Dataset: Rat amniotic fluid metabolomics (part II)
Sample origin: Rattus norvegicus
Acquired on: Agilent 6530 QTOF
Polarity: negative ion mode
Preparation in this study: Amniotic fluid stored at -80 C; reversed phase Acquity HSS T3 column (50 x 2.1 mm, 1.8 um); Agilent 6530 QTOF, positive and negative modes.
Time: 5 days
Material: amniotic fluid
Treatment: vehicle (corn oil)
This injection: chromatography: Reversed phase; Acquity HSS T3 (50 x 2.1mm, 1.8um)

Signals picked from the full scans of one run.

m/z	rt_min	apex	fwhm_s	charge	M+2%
683.267	2.47	1.0e5	7	1	10
712.221	2.47	6.7e4	7	1	11
232.059	2.47	6.0e4	10	1	2
351.132	2.47	4.3e4	8	1	4
413.103	2.47	1.5e4	8	1	5
260.059	2.47	1.2e4	9	1	-
329.150	2.47	9.1e3	6	1	-
538.193	2.47	7.3e3	7	-	-
532.177	2.47	7.1e3	7	1	14
547.141	2.47	5.5e3	7	-	-
147.045	2.48	9.4e3	7	-	-
419.047	2.48	5.5e3	9	-	-
188.986	2.49	1.5e5	7	1	5
284.015	2.49	5.6e3	12	1	-
294.030	2.50	9.0e3	12	-	-
117.055	2.50	8.2e3	6	1	-
287.088	2.74	1.9e4	10	1	3
277.059	2.74	3.3e4	10	1	36
241.083	2.74	5.7e3	10	1	-
309.108	2.79	6.9e3	4	1	-
165.032	2.82	8.3e3	8	1	-
174.956	2.83	1.3e4	29	1	-
117.056	2.88	1.1e4	13	1	-
172.991	2.99	5.8e4	6	1	-
414.084	2.99	5.5e3	6	1	-
174.961	3.02	1.0e4	3	-	-
354.078	3.19	6.3e3	25	1	-
382.100	3.25	7.5e3	5	1	-
278.060	3.26	5.3e3	25	-	-
286.091	3.27	4.1e4	24	1	-
88.041	3.27	8.2e3	12	-	-
218.104	3.28	9.6e5	13	1	1
437.215	3.28	5.2e5	4	1	4
459.197	3.28	9.7e4	9	1	5
254.080	3.28	6.9e4	9	1	32
700.288	3.28	1.0e4	4	1	12
694.271	3.28	9.9e3	4	1	8
316.071	3.28	7.8e3	14	1	-
521.166	3.28	6.3e3	9	1	7
338.049	3.28	6.3e3	23	-	-
527.180	3.28	6.0e3	13	1	11
517.155	3.28	5.8e3	14	1	37
276.062	3.29	1.7e4	24	-	-
348.061	3.29	8.2e3	24	-	-
212.002	3.29	2.4e4	7	1	6
174.956	3.44	1.4e4	14	-	-
185.043	3.49	5.2e3	11	-	-
117.056	3.49	3.4e4	5	1	-
218.103	3.54	1.8e4	8	1	3
261.041	3.56	1.6e4	8	1	72
491.122	3.56	5.6e3	7	1	72
203.083	3.57	3.0e5	6	1	37
407.172	3.57	5.9e4	5	1	82
429.155	3.57	3.3e4	6	1	81
271.070	3.57	2.6e4	9	1	41
239.060	3.57	1.4e4	6	-	-
411.162	3.57	1.0e4	5	1	-
657.221	3.57	5.2e3	6	1	35
241.055	3.58	9.6e3	6	1	22
433.146	3.58	5.9e3	6	1	-
202.108	3.59	3.2e4	7	-	-
238.085	3.59	8.3e3	7	-	-
299.070	3.59	7.1e3	8	1	45
333.040	3.59	6.5e3	10	1	-
181.050	3.80	1.7e4	5	1	-
119.036	3.81	1.5e4	2	1	-
203.002	3.81	1.2e4	4	1	5
254.081	3.86	6.7e4	6	1	30
218.104	3.86	5.7e4	5	1	1
264.110	3.86	1.1e4	5	1	-
284.125	4.14	5.2e3	10	1	-
187.014	4.29	8.5e3	9	-	-
129.056	4.30	2.3e5	7	1	1
281.101	4.30	1.4e4	5	1	-
259.013	4.30	5.8e3	8	1	-
197.043	4.31	2.1e4	8	-	-
153.019	4.39	1.0e4	7	1	-
342.087	4.46	6.3e3	4	-	-
332.059	4.47	1.6e4	5	1	37
259.130	4.58	2.6e4	13	1	3
119.036	4.63	1.3e4	5	1	-
129.056	4.70	5.0e5	6	1	1
197.043	4.70	3.1e4	12	1	-
281.101	4.71	3.3e4	6	1	2
259.013	4.71	8.4e3	10	-	-
187.014	4.72	1.2e4	12	1	-
178.050	4.76	7.7e3	8	-	-
232.119	4.97	7.1e3	8	1	-
293.114	5.03	1.6e4	12	1	4
137.037	5.28	2.5e4	8	1	-
297.064	5.29	1.8e4	8	1	-
266.995	5.29	6.8e3	8	1	-
205.025	5.30	2.1e4	9	1	-
194.996	5.30	1.1e4	9	1	-
187.007	5.37	1.4e4	6	-	-
212.979	5.51	9.1e4	7	1	1
168.989	5.51	6.5e4	7	1	-
411.127	5.65	9.1e3	5	1	4
131.071	6.10	6.7e3	9	1	-
243.081	6.27	1.6e4	7	1	6
